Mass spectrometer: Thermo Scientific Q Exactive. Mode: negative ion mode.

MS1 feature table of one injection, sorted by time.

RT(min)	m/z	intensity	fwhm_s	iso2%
14.16	100.926	1.2e5	30	-
14.16	164.895	1.0e5	14	-
14.16	132.030	6.8e4	7	-
14.16	186.038	6.7e4	11	-
14.16	113.926	6.6e4	6	-
14.16	359.125	6.3e4	10	-
14.16	97.931	5.5e4	14	-
14.16	150.889	4.2e4	11	-
14.16	118.900	4.0e4	16	-
14.19	242.052	4.2e5	6	-
14.19	286.177	2.9e5	11	-
14.19	215.033	1.9e5	6	-
14.19	189.013	1.3e5	4	-
14.19	158.993	1.0e5	7	-
14.19	231.060	5.5e4	6	-
14.19	221.053	5.0e4	6	-
14.19	245.075	4.8e4	7	-
14.19	217.030	4.1e4	17	-
14.21	161.045	3.4e5	9	-
14.21	290.119	2.3e5	9	-
14.21	159.023	1.1e5	18	-
14.21	99.009	6.7e4	96	-
14.24	304.134	1.5e5	9	-
14.24	125.024	6.1e4	9	-
14.24	277.033	4.9e4	10	-
14.26	96.976	2.5e5	47	-
14.26	261.049	1.7e5	13	-
14.26	247.034	1.5e5	11	-
14.26	275.065	5.7e4	14	-
14.26	200.893	4.9e4	16	-
14.28	204.987	2.0e5	34	-
14.28	407.089	1.0e5	17	-
14.28	194.937	8.0e4	14	-
14.31	236.861	4.3e5	28	-
14.31	458.192	1.9e5	13	-
14.31	198.897	1.6e5	17	-
14.31	472.207	1.3e5	11	-
14.31	280.043	9.4e4	23	-
14.33	174.934	1.7e5	20	-
14.33	412.167	1.7e5	11	-
14.33	229.093	1.5e5	11	-
14.33	238.859	1.2e5	21	-
14.33	157.012	8.5e4	14	-
14.33	352.868	8.3e4	13	-
14.33	335.139	6.8e4	11	-
14.33	156.961	6.7e4	11	-
14.33	396.838	6.0e4	16	-
14.33	494.815	5.3e4	13	-
14.33	299.989	4.9e4	14	-
14.33	142.944	4.2e4	20	-
14.35	511.147	3.3e5	11	-
14.35	350.869	3.1e5	14	-
14.35	256.947	3.0e5	16	-
14.35	451.126	2.8e5	11	-
14.35	296.882	2.4e5	17	-
14.35	159.939	1.8e5	13	-
14.35	352.146	1.7e5	11	-
14.35	609.124	1.3e5	10	-
14.35	416.145	1.1e5	13	-
14.35	336.836	9.8e4	16	-
14.35	203.991	8.0e4	33	-
14.35	106.041	7.1e4	18	-
14.35	139.975	6.9e4	21	-
14.35	549.103	6.7e4	10	-
14.35	686.811	6.3e4	8	-
14.35	157.019	6.1e4	11	-
14.35	450.123	6.1e4	10	-
14.35	336.817	5.9e4	28	-
14.35	214.905	5.6e4	14	-
14.35	510.143	5.5e4	10	-
14.35	494.834	5.3e4	11	-
14.35	454.880	5.2e4	13	-
14.35	278.968	5.0e4	21	-
14.35	337.945	4.8e4	13	-
14.35	298.861	4.6e4	17	-
14.35	317.999	4.4e4	16	-
14.35	156.966	4.2e4	14	-
14.35	389.126	4.1e4	10	-
14.35	171.957	4.0e4	26	-
14.35	397.966	3.9e4	10	-
14.38	132.946	3.1e5	17	-
14.38	492.854	1.1e5	11	-
14.38	172.001	1.1e5	16	-
14.38	432.815	1.0e5	14	-
14.38	314.980	8.9e4	13	-
14.38	143.970	8.6e4	14	-
14.38	157.930	7.7e4	13	-
14.38	454.899	6.4e4	11	-
14.38	239.968	6.4e4	14	-
14.38	648.855	5.6e4	10	-
14.38	508.886	5.2e4	8	-
14.38	356.922	5.1e4	10	-
14.38	376.906	4.4e4	13	-
14.38	552.876	4.3e4	10	-
14.38	160.001	4.0e4	30	-
14.38	195.051	4.0e4	24	-
14.40	216.028	3.5e5	18	-
14.40	490.857	3.3e5	10	-
14.40	452.901	2.5e5	11	-
14.40	506.888	1.5e5	11	-
14.40	492.836	1.3e5	11	-
14.40	550.878	1.3e5	10	-
14.40	588.834	1.2e5	11	-
14.40	160.968	1.1e5	20	-
14.40	388.912	9.7e4	13	-
14.40	159.965	8.9e4	31	-
14.40	548.898	8.8e4	8	-
14.40	590.813	7.4e4	11	-
14.40	214.955	7.0e4	13	-
14.40	396.857	6.7e4	14	-
14.40	530.792	6.3e4	8	-
14.40	292.828	6.0e4	27	-
14.40	330.870	5.3e4	16	-
14.40	172.985	5.0e4	14	-
14.40	314.005	4.7e4	11	-
14.40	356.903	4.5e4	11	-
14.40	96.009	4.5e4	51	-
14.40	434.813	4.0e4	14	-
14.42	192.957	2.9e5	23	-
14.42	334.838	2.6e5	18	-
14.42	394.859	2.2e5	14	-
14.42	374.949	1.8e5	14	-
14.42	354.924	1.7e5	14	-
14.42	290.935	1.2e5	17	-
14.42	134.943	1.0e5	18	-
14.42	448.846	8.6e4	13	-
14.42	336.971	8.3e4	13	-
14.42	328.890	6.9e4	16	-
14.42	139.994	6.1e4	16	-
14.42	157.931	5.7e4	13	-
14.42	434.794	5.5e4	26	-
14.42	95.986	5.2e4	33	-
14.42	258.945	5.0e4	14	-
14.42	298.880	4.6e4	18	-
14.42	299.002	4.5e4	17	-
14.42	590.831	4.3e4	13	-
14.45	230.913	6.0e4	20	-
14.45	97.977	5.4e4	18	-
14.45	196.926	5.3e4	20	-
14.45	159.998	4.8e4	17	-
14.45	145.098	4.6e4	113	-
14.47	216.994	7.7e4	26	-
14.50	120.012	7.5e4	36	-
14.50	229.009	5.7e4	142	-
14.50	121.013	4.1e4	10	-
14.52	270.935	4.4e4	30	-
14.54	116.959	1.5e5	34	-
14.61	219.002	1.3e5	34	-
14.64	160.949	2.5e5	33	-
14.69	157.053	2.7e5	11	-
14.69	117.955	4.9e4	30	-
14.71	136.892	1.9e5	20	-
14.71	76.970	1.7e5	44	-
14.71	95.980	1.1e5	35	-
14.71	161.944	6.5e4	20	-
14.73	162.940	2.2e5	17	-
14.73	96.969	8.3e4	30	-
14.73	121.014	4.6e4	14	-
14.73	93.046	4.4e4	20	-
14.76	278.929	1.3e5	7	-
14.76	236.918	1.1e5	7	-
14.76	220.887	1.1e5	7	-
14.76	96.977	8.6e4	28	-
14.76	135.895	7.4e4	17	-
14.76	318.864	6.9e4	6	-
14.76	334.895	4.0e4	9	-
14.78	189.013	1.3e5	10	-
14.78	203.028	7.6e4	13	-
14.78	204.913	5.5e4	6	-
14.78	294.960	4.5e4	9	-
14.78	318.921	4.1e4	6	-
14.81	220.944	1.6e5	8	-
14.81	144.975	1.0e5	8	-
14.81	286.916	8.8e4	6	-
14.81	270.003	8.0e4	21	-
14.81	188.905	7.7e4	20	-
14.81	360.932	5.8e4	7	-
14.81	157.023	4.6e4	30	-
14.83	262.955	4.2e5	10	-
14.83	196.983	2.4e5	8	-
14.83	313.171	1.7e5	11	-
14.83	100.985	1.5e5	8	-
14.83	302.948	1.3e5	7	-
14.83	106.041	9.5e4	14	-
14.83	162.960	7.5e4	6	-
14.83	368.919	6.7e4	6	-
14.83	188.939	5.4e4	6	-
14.83	376.963	4.3e4	7	-
14.83	122.025	4.0e4	7	-
14.85	176.983	4.1e5	11	-
14.85	101.981	2.8e5	6	-
14.85	270.942	1.7e5	8	-
14.85	195.906	1.0e5	11	-
14.85	384.951	8.7e4	7	-
14.85	310.935	7.2e4	6	-
14.85	237.953	5.6e4	6	-
14.85	208.020	4.9e4	7	-
14.85	392.938	4.4e4	8	-
14.85	300.991	4.4e4	7	-
14.88	154.947	4.4e5	7	-
